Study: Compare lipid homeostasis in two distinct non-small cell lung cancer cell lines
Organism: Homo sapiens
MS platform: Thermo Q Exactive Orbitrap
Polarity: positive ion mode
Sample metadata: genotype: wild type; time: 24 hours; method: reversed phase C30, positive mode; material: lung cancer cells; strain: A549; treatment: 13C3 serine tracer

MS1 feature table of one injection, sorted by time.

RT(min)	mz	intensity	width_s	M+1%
21.04	786.744	2.5e5	28	-
21.06	1144.368	4.2e5	5	56
21.06	1143.369	3.5e5	4	-
21.07	1142.368	2.6e5	7	-
21.07	648.649	2.4e5	15	-
21.10	1277.355	8.2e5	6	111
21.10	1276.353	6.0e5	6	-
21.10	740.602	2.6e5	11	-
21.10	309.227	2.1e5	29	-
21.12	518.484	6.2e5	4	-
21.12	663.532	4.4e5	6	48
21.13	341.305	5.3e5	7	17
21.13	563.542	1.9e5	6	-
21.13	656.618	1.8e5	6	-
21.13	327.078	1.8e5	21	-
21.14	561.535	3.4e5	5	53
21.14	739.598	3.1e5	10	-
21.14	732.546	1.9e5	42	-
21.17	678.667	5.0e5	6	-
21.17	660.656	4.3e5	5	-
21.17	658.650	2.4e5	5	-
21.17	676.660	2.3e5	7	-
21.17	1057.967	2.0e5	25	-
21.17	946.745	2.0e5	8	-
21.17	881.659	1.8e5	13	-
21.19	770.750	7.2e5	6	56
21.19	679.671	4.2e5	6	26
21.19	677.664	2.7e5	8	-
21.19	705.723	2.6e5	6	-
21.19	772.692	1.8e5	33	-
21.20	975.943	8.8e5	7	76
21.20	608.634	2.4e5	4	-
21.20	1054.985	2.3e5	7	68
21.22	711.640	2.1e5	27	-
21.24	847.655	1.8e5	5	-
21.26	1216.385	3.0e5	4	115
21.26	840.729	2.1e5	3	-
21.27	842.737	3.2e5	7	52
21.30	672.626	7.8e5	5	-
21.30	1350.373	6.1e5	4	106
21.30	673.631	5.8e5	6	-
21.30	924.858	3.1e5	5	-
21.30	266.275	2.6e5	6	-
21.30	422.253	2.2e5	15	-
21.30	844.673	1.9e5	3	-
21.30	1009.967	1.9e5	9	-
21.30	845.675	1.8e5	3	-
21.32	648.627	5.6e5	6	-
21.32	690.607	2.3e5	6	-
21.32	688.604	1.8e5	9	-
21.33	952.888	4.2e5	6	56
21.33	649.632	3.9e5	7	-
21.33	695.693	3.1e5	9	66
21.34	210.204	1.8e5	93	-
21.36	722.527	2.0e5	31	-
21.37	773.692	1.8e5	24	-
21.39	786.415	4.1e5	5	-
21.40	802.388	3.1e5	5	-
21.40	721.580	1.8e5	12	-
21.42	616.463	2.0e5	43	-
21.42	452.243	1.8e5	46	-
21.43	692.655	3.3e5	20	-
21.43	715.634	2.7e5	26	-
21.43	437.345	2.5e5	28	-
21.43	427.209	1.9e5	62	-
21.43	895.822	1.8e5	4	-
21.44	467.373	3.4e5	6	-
21.46	870.776	2.0e5	6	-
21.46	433.278	1.8e5	42	-
21.47	1291.408	2.3e5	4	119
21.47	1290.406	1.8e5	3	-
21.49	880.759	8.8e5	5	43
21.49	852.728	5.4e5	6	55
21.49	695.644	2.1e5	31	-
21.50	854.744	6.5e5	5	46
21.50	1424.391	3.9e5	5	134
21.50	827.716	2.9e5	3	-
21.50	826.713	2.8e5	6	-
21.50	646.633	2.0e5	16	-
21.50	1044.955	1.8e5	12	-
21.52	279.159	1.9e5	69	-
21.53	653.664	3.5e5	5	-
21.53	652.661	3.5e5	5	-
21.53	647.597	3.0e5	9	-
21.53	800.723	2.5e5	35	58
21.53	1007.863	2.2e5	38	-
21.55	982.863	2.4e5	36	-
21.55	757.699	2.0e5	11	-
21.57	1222.106	3.8e5	8	97
21.57	1000.873	1.9e5	39	-
21.57	693.658	1.8e5	25	-
21.59	853.812	6.8e5	7	51
21.59	898.870	5.1e5	5	55
21.59	815.735	2.1e5	63	-
21.60	691.676	2.7e5	9	-
21.60	833.843	2.0e5	7	-
21.60	694.496	1.9e5	20	-
21.62	648.656	4.7e5	6	-
21.62	692.683	4.6e5	8	-
21.62	690.674	3.5e5	8	-
21.62	690.640	2.3e5	50	-
21.62	577.448	2.2e5	29	-
21.62	1175.329	1.9e5	3	83
21.63	646.650	2.8e5	6	-
21.63	795.709	2.3e5	27	-
21.63	651.668	2.0e5	28	-
21.67	739.599	2.6e5	6	-
21.67	741.682	2.2e5	4	-
21.67	1365.425	2.2e5	3	-
21.69	740.672	1.8e5	14	-
21.70	763.674	8.3e5	231	39
21.70	609.581	6.3e5	7	50
21.70	712.644	2.8e5	8	-
21.70	1248.118	2.5e5	15	-
21.70	1498.409	2.5e5	6	-
21.70	1367.423	2.3e5	4	-
21.70	490.384	2.2e5	37	-
21.70	799.739	2.1e5	33	-
21.70	905.698	1.8e5	27	-
21.70	851.621	1.8e5	23	-
21.72	1499.410	5.1e5	5	127
21.72	1213.340	3.0e5	4	-
21.72	909.839	2.4e5	24	-
21.72	408.286	2.3e5	36	-
21.72	962.736	2.2e5	23	-
21.72	777.719	2.1e5	28	-
21.72	1023.941	2.0e5	6	-
21.72	881.659	2.0e5	69	-
21.76	635.489	1.8e5	25	92
21.79	798.781	2.8e5	9	71
21.80	1008.963	2.4e5	30	-
21.80	673.529	2.1e5	53	-
21.80	753.723	2.0e5	11	-
21.80	724.729	1.9e5	14	-
21.82	646.632	2.7e5	26	-
21.83	1223.108	3.5e5	8	-
21.84	1249.849	3.1e5	4	-
21.84	791.734	2.1e5	33	-
21.84	606.468	1.9e5	25	106
21.86	636.666	4.5e5	5	51
21.86	1251.346	2.4e5	6	-
21.87	1222.105	4.1e5	7	-
21.87	705.661	2.3e5	74	-
21.87	912.856	2.0e5	28	-
21.87	479.320	1.9e5	32	-
21.90	956.804	2.2e5	9	-
21.90	466.380	2.1e5	30	-
21.92	1593.443	3.9e5	6	126
21.92	577.949	2.2e5	21	-
21.92	1572.425	1.9e5	3	150
21.93	660.665	4.2e5	7	-
21.93	954.895	1.9e5	9	-
21.93	789.723	1.8e5	63	-
21.94	903.886	6.2e5	9	64
21.94	679.677	4.8e5	6	-
21.94	661.668	3.7e5	6	-
21.94	801.727	2.1e5	6	-
21.94	1014.911	2.0e5	9	-
21.96	968.918	9.1e5	5	98
21.96	940.886	5.8e5	8	75
21.96	678.676	5.3e5	6	-
21.96	1044.956	2.0e5	13	-
21.97	866.723	2.1e5	8	-
22.02	1230.167	7.3e5	8	83
22.06	416.373	8.9e5	608	-
22.06	809.491	7.7e5	6	40
22.06	949.871	4.7e5	10	57
22.06	994.927	3.9e5	12	-
22.06	908.790	3.3e5	7	61
22.06	880.760	2.7e5	7	-
22.06	760.720	2.1e5	9	-
22.06	814.446	1.9e5	4	-
22.06	370.387	1.9e5	46	-
22.07	619.621	3.5e5	5	48
22.07	881.762	3.1e5	4	-
22.07	618.618	2.9e5	6	-
22.07	837.521	2.3e5	5	-
22.07	696.648	1.8e5	14	-
22.07	709.612	1.8e5	76	-
22.09	854.744	3.4e5	4	82
22.09	1528.419	3.1e5	7	107
22.09	1566.413	2.1e5	6	-
22.10	1593.446	7.0e5	8	112
22.10	882.775	4.3e5	7	65
22.10	370.354	2.7e5	7	-
22.10	492.405	2.3e5	67	-
22.12	1648.450	3.0e5	5	92
22.12	1249.124	2.4e5	15	-
22.13	1222.105	8.3e5	8	97
22.13	1014.912	2.0e5	9	-
22.13	1247.167	1.9e5	33	-
22.14	1268.164	4.4e5	5	37
22.16	881.844	2.0e5	6	-
22.16	994.787	1.8e5	3	-
22.17	911.854	2.9e5	35	-
22.17	996.802	2.6e5	6	71
22.17	1248.119	2.4e5	11	-
22.19	968.774	3.6e5	5	61
22.19	519.405	2.4e5	35	-
22.19	851.621	2.0e5	33	-
